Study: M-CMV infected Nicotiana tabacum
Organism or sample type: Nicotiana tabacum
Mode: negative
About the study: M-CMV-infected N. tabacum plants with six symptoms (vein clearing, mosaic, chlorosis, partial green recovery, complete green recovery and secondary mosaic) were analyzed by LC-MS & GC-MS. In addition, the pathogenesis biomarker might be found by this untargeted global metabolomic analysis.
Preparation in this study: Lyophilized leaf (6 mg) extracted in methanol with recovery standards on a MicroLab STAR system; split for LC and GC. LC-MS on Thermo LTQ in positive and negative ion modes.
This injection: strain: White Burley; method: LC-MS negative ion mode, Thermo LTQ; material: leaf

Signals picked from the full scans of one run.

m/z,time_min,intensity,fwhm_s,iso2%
92.2,5.32,6.0e3,11,-
299.3,5.33,4.5e4,2,-
293.3,5.33,1.9e4,2,-
291.3,5.33,5.8e3,4,-
777.7,5.35,4.9e4,2,-
593.3,5.35,1.9e4,3,-
372.3,5.35,5.6e3,4,-
311.3,5.35,1.8e5,2,8
372.9,5.35,3.8e4,2,14
309.3,5.35,1.2e4,2,-
577.5,5.35,1.0e4,3,-
642.7,5.35,7.6e3,2,-
613.5,5.35,5.2e3,2,-
677.1,5.36,2.2e4,2,9
269.4,5.36,1.4e4,2,-
913.4,5.37,4.5e4,15,-
641.5,5.37,8.7e3,1,-
431.4,5.38,1.1e4,3,-
235.2,5.38,7.7e3,2,-
321.4,5.38,5.4e3,3,-
421.3,5.38,5.3e3,2,-
254.4,5.38,2.4e6,2,2
253.5,5.38,5.3e5,2,-
252.6,5.38,9.3e4,2,-
831.6,5.38,6.2e4,8,-
509.5,5.38,4.4e4,1,-
505.4,5.38,4.3e4,2,26
508.6,5.38,2.1e4,2,-
353.4,5.38,9.7e3,2,-
300.3,5.38,6.7e3,2,-
914.4,5.39,2.4e4,14,-
655.6,5.39,1.8e4,2,-
647.6,5.39,1.4e4,2,-
707.6,5.39,1.1e4,7,-
106.9,5.39,6.6e3,23,-
227.3,5.40,1.3e5,2,-
653.6,5.40,8.4e3,2,-
683.6,5.40,6.2e3,3,-
723.4,5.40,5.7e3,2,-
277.3,5.40,3.8e5,2,-
334.5,5.40,4.7e3,5,-
669.6,5.41,1.8e4,3,28
295.4,5.41,8.7e3,2,-
912.8,5.41,7.4e3,4,-
635.2,5.41,6.9e3,2,-
325.3,5.42,2.4e5,2,9
386.9,5.42,4.6e4,2,9
656.7,5.42,1.2e4,3,-
770.8,5.42,5.5e3,3,-
409.2,5.42,5.5e3,2,-
293.3,5.42,2.0e4,2,-
221.3,5.42,1.3e4,2,-
819.7,5.43,4.1e4,10,21
681.6,5.43,5.0e3,2,-
663.0,5.43,4.8e3,2,-
301.3,5.44,3.4e4,2,-
738.7,5.44,5.3e3,5,-
595.5,5.45,1.1e4,2,-
695.6,5.45,8.5e3,2,-
269.4,5.45,8.5e3,8,-
244.3,5.45,6.5e3,3,-
709.6,5.45,6.3e3,11,-
485.3,5.45,3.2e4,2,-
507.4,5.45,2.7e4,1,-
433.4,5.45,2.6e4,3,7
271.4,5.45,2.4e4,2,-
776.4,5.45,2.1e4,11,-
653.4,5.45,1.2e4,2,-
270.5,5.45,7.5e3,2,-
923.0,5.46,2.8e4,3,-
242.3,5.46,1.3e4,4,-
297.4,5.46,1.1e4,2,-
262.4,5.46,5.1e3,2,-
481.4,5.47,1.0e5,2,24
241.3,5.47,4.1e4,3,-
394.5,5.48,9.4e3,2,-
279.4,5.48,2.1e5,2,-
339.3,5.48,1.0e5,2,8
925.6,5.48,3.9e4,22,-
400.9,5.48,1.8e4,3,-
775.3,5.49,5.0e4,11,-
253.3,5.49,4.3e4,2,-
555.5,5.49,1.2e4,3,-
495.4,5.49,9.1e3,2,-
337.5,5.49,5.1e3,2,-
910.4,5.50,1.2e4,8,-
748.6,5.50,9.6e3,10,-
888.3,5.50,9.4e3,21,-
367.5,5.50,9.3e3,5,-
373.4,5.50,8.6e3,20,-
858.7,5.50,5.7e3,6,-
751.4,5.51,2.9e4,8,-
485.5,5.51,9.8e3,2,-
674.8,5.51,8.4e3,3,-
291.4,5.51,7.9e3,3,-
675.4,5.51,1.0e5,2,10
923.6,5.51,1.0e5,22,-
267.4,5.51,1.0e4,3,-
571.5,5.51,1.0e4,2,-
205.3,5.52,2.8e4,2,-
